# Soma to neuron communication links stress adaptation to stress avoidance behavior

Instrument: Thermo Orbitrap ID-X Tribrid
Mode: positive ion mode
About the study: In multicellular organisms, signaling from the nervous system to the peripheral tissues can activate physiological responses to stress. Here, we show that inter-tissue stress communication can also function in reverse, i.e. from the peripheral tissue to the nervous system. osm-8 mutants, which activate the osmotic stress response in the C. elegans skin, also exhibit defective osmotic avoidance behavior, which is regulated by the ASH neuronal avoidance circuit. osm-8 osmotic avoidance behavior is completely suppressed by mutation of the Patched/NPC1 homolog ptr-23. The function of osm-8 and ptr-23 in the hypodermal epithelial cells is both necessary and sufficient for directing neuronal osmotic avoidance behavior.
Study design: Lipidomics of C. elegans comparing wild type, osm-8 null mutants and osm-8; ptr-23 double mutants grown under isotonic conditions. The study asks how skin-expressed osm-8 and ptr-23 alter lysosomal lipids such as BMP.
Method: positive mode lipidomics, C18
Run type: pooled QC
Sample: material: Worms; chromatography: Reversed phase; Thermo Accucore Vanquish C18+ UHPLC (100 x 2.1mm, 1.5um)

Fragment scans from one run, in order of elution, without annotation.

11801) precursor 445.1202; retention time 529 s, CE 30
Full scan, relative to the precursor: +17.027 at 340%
mz,INTENSITY
359.0284,100
73.0469,80
218.0779,46
303.2648,41

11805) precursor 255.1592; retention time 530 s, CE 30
mz,INTENSITY
137.0965,100
71.7624,92
246.5546,77
120.9829,74

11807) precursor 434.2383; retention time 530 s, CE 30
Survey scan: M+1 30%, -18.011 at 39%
mz,INTENSITY
60.1320,100
278.6506,94
84.2876,93
81.9771,91
185.5689,89
62.4245,87

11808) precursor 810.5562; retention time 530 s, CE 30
mz,INTENSITY
184.0731,100
185.0767,23
186.0779,23
86.0965,6
187.0808,5
146.9821,5
124.9999,4
631.4677,3

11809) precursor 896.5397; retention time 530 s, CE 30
mz,INTENSITY
631.4634,100
755.4637,64
184.0734,27
814.5334,27
146.9811,23
642.2005,22

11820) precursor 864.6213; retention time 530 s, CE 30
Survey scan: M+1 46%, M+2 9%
mz,INTENSITY
184.0731,100
806.5752,4

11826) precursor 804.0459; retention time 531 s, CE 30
mz,INTENSITY
184.0732,100
146.9813,12
631.4693,11
86.0961,8
632.4696,4
524.3113,3
620.4756,3
125.0000,3
755.4576,3

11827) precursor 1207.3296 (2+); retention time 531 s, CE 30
mz,INTENSITY
184.0729,100
524.3141,21
815.5453,16
631.4684,15
632.4785,13
645.4850,11
490.3308,10
811.5266,9
814.5380,8
755.4687,7
1056.1360,7
526.3350,7
198.0892,6
173.0023,6

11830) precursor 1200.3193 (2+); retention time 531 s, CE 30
mz,INTENSITY
184.0732,100
631.4648,25
814.5347,20
524.3148,19
815.5415,16
755.4655,15
490.3270,11
632.4730,11
792.5538,9
816.5336,7
699.8013,6
185.0775,6
609.4871,5
793.5771,5

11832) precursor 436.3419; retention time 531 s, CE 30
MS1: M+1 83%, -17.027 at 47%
mz,INTENSITY
159.8145,100
71.2464,96
79.0452,89
133.6969,89

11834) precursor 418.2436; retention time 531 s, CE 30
mz,INTENSITY
315.9142,100
50.3659,77
77.8369,77
73.1988,74

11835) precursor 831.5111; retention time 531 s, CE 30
mz,INTENSITY
184.0733,100
185.0766,7

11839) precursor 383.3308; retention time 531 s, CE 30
mz,INTENSITY
383.3312,100
84.9774,23
94.2729,22
53.8548,22
66.5147,22

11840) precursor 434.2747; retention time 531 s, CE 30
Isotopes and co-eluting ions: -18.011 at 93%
mz,INTENSITY
246.2046,100
198.9601,94
264.7081,92
117.1332,91
382.7340,88

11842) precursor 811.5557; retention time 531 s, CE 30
mz,INTENSITY
184.0730,100
86.0964,21
524.3165,18
490.3293,16
185.0771,13
146.9825,11
125.0004,10
186.0763,9
631.4792,7
665.2621,6
84.9265,5

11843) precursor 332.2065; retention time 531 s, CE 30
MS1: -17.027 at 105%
mz,INTENSITY
85.4748,100

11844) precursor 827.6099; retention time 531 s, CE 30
mz,INTENSITY
645.4850,100
146.9818,89
184.0732,82
769.4659,39
623.5058,15
524.3176,8

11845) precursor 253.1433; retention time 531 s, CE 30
mz,INTENSITY
229.3531,100
161.1298,100
109.1000,97

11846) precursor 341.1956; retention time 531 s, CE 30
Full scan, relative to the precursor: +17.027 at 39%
mz,INTENSITY
54.2830,100
191.3501,99
335.2328,95
53.3999,94
157.0612,93
175.9578,92
68.1483,88

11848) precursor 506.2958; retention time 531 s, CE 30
mz,INTENSITY
91.4773,100
391.0766,94
100.4065,94
271.0765,93
137.2646,86

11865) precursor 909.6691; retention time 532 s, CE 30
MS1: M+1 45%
mz,INTENSITY
184.0733,100
300.0160,11
301.0148,7
524.3155,7
792.5485,6
490.3304,5
481.1187,4
525.3189,4
380.2194,4
829.5706,4

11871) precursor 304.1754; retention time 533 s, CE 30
mz,INTENSITY
56.8103,100
221.9904,85

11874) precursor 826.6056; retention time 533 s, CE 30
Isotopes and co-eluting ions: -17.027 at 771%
mz,INTENSITY
184.0733,100
190.7008,6
277.0458,6
524.3177,6
308.5112,5

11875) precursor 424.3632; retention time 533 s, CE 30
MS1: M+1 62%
mz,INTENSITY
64.5610,100
56.1276,95
80.7226,92
88.6590,81
51.3852,80
88.4389,78

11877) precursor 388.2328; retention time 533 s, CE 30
mz,INTENSITY
88.1116,100
333.0708,63
99.9948,62
50.9825,59
104.9335,56

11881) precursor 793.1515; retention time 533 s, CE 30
mz,INTENSITY
184.0734,100
185.0765,4
86.0962,3

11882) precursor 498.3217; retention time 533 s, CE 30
mz,INTENSITY
72.0794,100
72.0404,92
246.1143,88
158.2686,78

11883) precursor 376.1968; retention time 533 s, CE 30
mz,INTENSITY
137.0961,100
76.8872,95
74.8786,88
196.1869,87

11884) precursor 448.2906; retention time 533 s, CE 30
mz,INTENSITY
395.9926,100
326.2700,94
425.3777,88
106.9480,80

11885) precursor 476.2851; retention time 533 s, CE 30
mz,INTENSITY
180.5137,100
80.3681,99
81.6787,98
68.0577,90
435.6223,90
155.6348,85

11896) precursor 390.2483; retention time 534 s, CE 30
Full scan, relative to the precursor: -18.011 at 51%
mz,INTENSITY
149.0233,100
341.1911,20
87.3628,19
77.7801,19
52.2544,19
228.5051,19
67.5746,18

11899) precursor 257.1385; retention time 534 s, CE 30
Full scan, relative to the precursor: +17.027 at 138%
mz,INTENSITY
136.0683,100

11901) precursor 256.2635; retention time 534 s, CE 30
mz,INTENSITY
256.2646,100
111.8543,23
158.7795,19
161.3904,18
69.8717,17

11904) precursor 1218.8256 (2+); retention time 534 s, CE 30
mz,INTENSITY
184.0730,100
632.4800,26
631.4768,25
524.3165,21
756.4698,17
635.8701,16
1087.6212,16
814.5413,16
647.8069,16
907.6107,15
1722.4911,15
417.1540,13

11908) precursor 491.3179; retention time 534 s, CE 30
mz,INTENSITY
413.0458,100
63.0735,90
247.8327,86
84.9914,80

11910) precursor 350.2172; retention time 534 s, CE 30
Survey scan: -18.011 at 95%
mz,INTENSITY
87.7126,100
55.4082,92

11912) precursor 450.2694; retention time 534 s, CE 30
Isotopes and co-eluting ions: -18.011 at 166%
mz,INTENSITY
285.4395,100
138.1128,99
55.6118,94
121.1014,91

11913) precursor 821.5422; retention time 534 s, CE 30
mz,INTENSITY
184.0732,100
185.0771,26
524.3115,16
86.0967,12
186.0784,10
490.3263,10
124.9998,7
525.3147,6
207.7839,4
476.4650,4

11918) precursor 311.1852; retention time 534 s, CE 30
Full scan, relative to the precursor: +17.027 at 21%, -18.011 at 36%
mz,INTENSITY
53.0761,100
97.8860,97

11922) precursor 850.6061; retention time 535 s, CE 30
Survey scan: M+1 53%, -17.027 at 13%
mz,INTENSITY
184.0731,100
792.5568,6

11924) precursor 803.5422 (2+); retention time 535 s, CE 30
mz,INTENSITY
184.0731,100
631.4720,20
620.4708,13
814.5372,9
524.3156,8
632.4764,8
755.4619,8
744.4619,7
815.5432,7
803.5465,5
792.5569,5
619.4699,4
490.3254,3

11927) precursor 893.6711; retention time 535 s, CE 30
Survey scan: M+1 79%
mz,INTENSITY
184.0735,100
793.0418,46
115.2432,40
119.6445,37

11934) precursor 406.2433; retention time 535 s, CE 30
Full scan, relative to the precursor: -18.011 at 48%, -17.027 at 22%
mz,INTENSITY
299.6523,100
255.4885,87
62.2494,86
133.3210,86
55.7256,80

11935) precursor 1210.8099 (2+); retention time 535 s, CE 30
mz,INTENSITY
631.4695,100
814.5335,71
632.4716,44
755.4625,36
815.5473,32
184.0734,22
756.4823,18
524.3155,12
1280.2122,11
376.4566,11
561.9036,11
445.6818,11

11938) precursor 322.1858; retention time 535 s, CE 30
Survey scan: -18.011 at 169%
mz,INTENSITY
270.9897,100
205.2614,99
130.9161,98
88.9813,96
63.0460,96
88.9191,95
110.1395,94
225.0793,93
181.9575,92
168.9076,91
100.9488,90
115.0373,89
223.8973,87
200.8007,87

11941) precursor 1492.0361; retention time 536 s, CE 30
mz,INTENSITY
184.0733,100
177.6269,14
1001.7305,13

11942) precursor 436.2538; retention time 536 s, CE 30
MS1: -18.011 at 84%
mz,INTENSITY
149.0235,100
96.1292,42
167.0846,40
74.0647,40
431.1174,40
356.0630,39
69.0830,38
92.9387,36

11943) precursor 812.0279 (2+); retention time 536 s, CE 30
mz,INTENSITY
184.0733,100
524.3129,37
490.3322,24
830.5109,20
525.3182,20
186.0779,19
761.1270,18
188.7793,16
559.9441,15
408.3175,15
328.8615,15
334.5206,15

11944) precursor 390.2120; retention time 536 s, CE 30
mz,INTENSITY
149.0237,100
167.0341,21
100.8769,18
121.9312,17
170.9610,17
304.9709,15

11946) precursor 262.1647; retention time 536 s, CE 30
mz,INTENSITY
131.2330,100
81.9989,98

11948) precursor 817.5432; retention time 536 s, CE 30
mz,INTENSITY
184.0731,100
86.0963,5
146.9818,4

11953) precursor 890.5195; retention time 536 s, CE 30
mz,INTENSITY
184.0734,100
890.5287,29
185.0762,24
830.4991,24
818.2855,15
214.7507,13
173.7942,13

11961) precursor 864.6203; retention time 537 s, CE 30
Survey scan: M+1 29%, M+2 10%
mz,INTENSITY
184.0733,100
424.6675,6
133.8398,5
169.7899,5

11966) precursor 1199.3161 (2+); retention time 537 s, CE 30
mz,INTENSITY
184.0732,100
631.4674,33
2348.9329,22
483.8508,21
2373.3323,21
181.9423,16
220.5069,14

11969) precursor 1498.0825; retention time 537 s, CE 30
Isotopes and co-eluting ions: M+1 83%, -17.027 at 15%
mz,INTENSITY
184.0732,100
768.5596,5
730.5394,5

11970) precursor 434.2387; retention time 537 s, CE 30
mz,INTENSITY
88.1118,100
151.1131,98
50.0441,91
336.8388,84

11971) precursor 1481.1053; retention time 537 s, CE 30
mz,INTENSITY
184.0731,100
185.0773,7
896.1131,4
177.9178,4
609.9872,4
1008.1105,4
165.8513,4

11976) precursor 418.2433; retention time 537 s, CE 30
mz,INTENSITY
110.6618,100
101.8130,90
62.7029,89
318.2435,88
143.9711,87
214.2858,86
112.4085,84
80.5409,83
337.9751,80

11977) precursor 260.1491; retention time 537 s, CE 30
mz,INTENSITY
225.1150,100
200.3542,95
129.3206,88
95.5494,84
186.8531,79

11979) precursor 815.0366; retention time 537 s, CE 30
mz,INTENSITY
631.4696,100
146.9816,64
632.4729,41
755.4629,28
86.0963,21
756.4653,13
184.0732,10
609.4883,9
325.2737,7
610.4884,4
487.2213,4
